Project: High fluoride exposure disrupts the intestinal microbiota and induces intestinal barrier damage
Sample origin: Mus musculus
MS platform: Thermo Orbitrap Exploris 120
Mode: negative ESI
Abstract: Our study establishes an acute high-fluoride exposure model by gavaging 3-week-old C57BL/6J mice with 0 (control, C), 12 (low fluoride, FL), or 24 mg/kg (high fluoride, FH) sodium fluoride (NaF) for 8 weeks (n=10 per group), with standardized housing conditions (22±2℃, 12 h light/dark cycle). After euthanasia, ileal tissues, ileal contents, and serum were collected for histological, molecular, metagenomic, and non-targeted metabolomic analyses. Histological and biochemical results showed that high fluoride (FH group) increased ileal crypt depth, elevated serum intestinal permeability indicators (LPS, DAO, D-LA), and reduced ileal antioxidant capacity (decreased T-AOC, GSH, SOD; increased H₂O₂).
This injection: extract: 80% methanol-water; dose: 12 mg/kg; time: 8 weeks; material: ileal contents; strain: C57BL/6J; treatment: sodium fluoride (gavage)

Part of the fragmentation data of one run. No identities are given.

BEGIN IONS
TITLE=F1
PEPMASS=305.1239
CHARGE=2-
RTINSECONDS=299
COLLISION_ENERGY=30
305.124 100
96.960 2
513.288 2
249.149 1
END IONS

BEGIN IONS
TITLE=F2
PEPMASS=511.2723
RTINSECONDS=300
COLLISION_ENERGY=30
511.271 100
283.264 29
80.965 15
96.960 9
152.996 4
227.032 2
465.312 2
116.928 1
61.988 1
283.304 1
467.333 1
78.959 1
429.300 1
284.267 1
464.310 1
END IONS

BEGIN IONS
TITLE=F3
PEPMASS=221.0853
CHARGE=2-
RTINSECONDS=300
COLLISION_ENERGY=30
221.085 100
96.960 66
345.209 40
346.214 5
71.050 5
176.859 4
69.034 3
177.091 2
79.957 2
134.037 2
121.029 2
347.215 2
END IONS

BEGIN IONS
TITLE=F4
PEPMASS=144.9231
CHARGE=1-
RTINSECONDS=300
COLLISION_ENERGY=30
100.933 100
101.934 2
END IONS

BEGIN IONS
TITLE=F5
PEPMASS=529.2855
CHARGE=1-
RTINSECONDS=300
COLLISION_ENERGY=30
483.180 100
96.960 70
439.189 49
END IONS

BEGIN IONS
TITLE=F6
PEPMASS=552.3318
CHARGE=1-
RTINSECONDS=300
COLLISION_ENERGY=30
552.332 100
164.071 10
152.995 2
465.298 2
404.283 2
516.148 1
507.199 1
147.045 1
160.842 1
116.928 1
508.343 1
124.007 1
461.186 1
386.272 1
END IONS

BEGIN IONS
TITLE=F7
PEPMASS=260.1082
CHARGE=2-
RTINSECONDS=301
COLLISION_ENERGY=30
260.108 100
96.960 4
423.259 2
80.965 1
323.905 1
265.174 1
END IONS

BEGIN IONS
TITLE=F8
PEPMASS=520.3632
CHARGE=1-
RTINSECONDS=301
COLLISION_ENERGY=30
520.362 100
130.087 7
END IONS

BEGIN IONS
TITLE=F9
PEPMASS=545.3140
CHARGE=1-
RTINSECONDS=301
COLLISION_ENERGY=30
545.314 100
499.177 2
116.928 1
152.996 1
499.297 1
END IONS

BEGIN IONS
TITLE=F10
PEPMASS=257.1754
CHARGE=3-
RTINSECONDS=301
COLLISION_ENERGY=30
257.175 100
239.165 28
116.928 19
195.175 6
169.876 4
195.138 2
117.929 2
129.056 2
213.866 2
213.149 2
167.861 1
735.154 1
221.842 1
240.167 1
176.597 1
201.913 1
239.137 1
END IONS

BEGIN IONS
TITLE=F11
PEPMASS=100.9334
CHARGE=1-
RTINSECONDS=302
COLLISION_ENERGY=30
100.933 100
73.029 1
END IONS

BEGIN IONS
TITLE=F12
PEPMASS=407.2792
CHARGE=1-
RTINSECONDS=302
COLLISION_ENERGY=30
407.278 100
407.420 1
407.136 1
407.392 1
END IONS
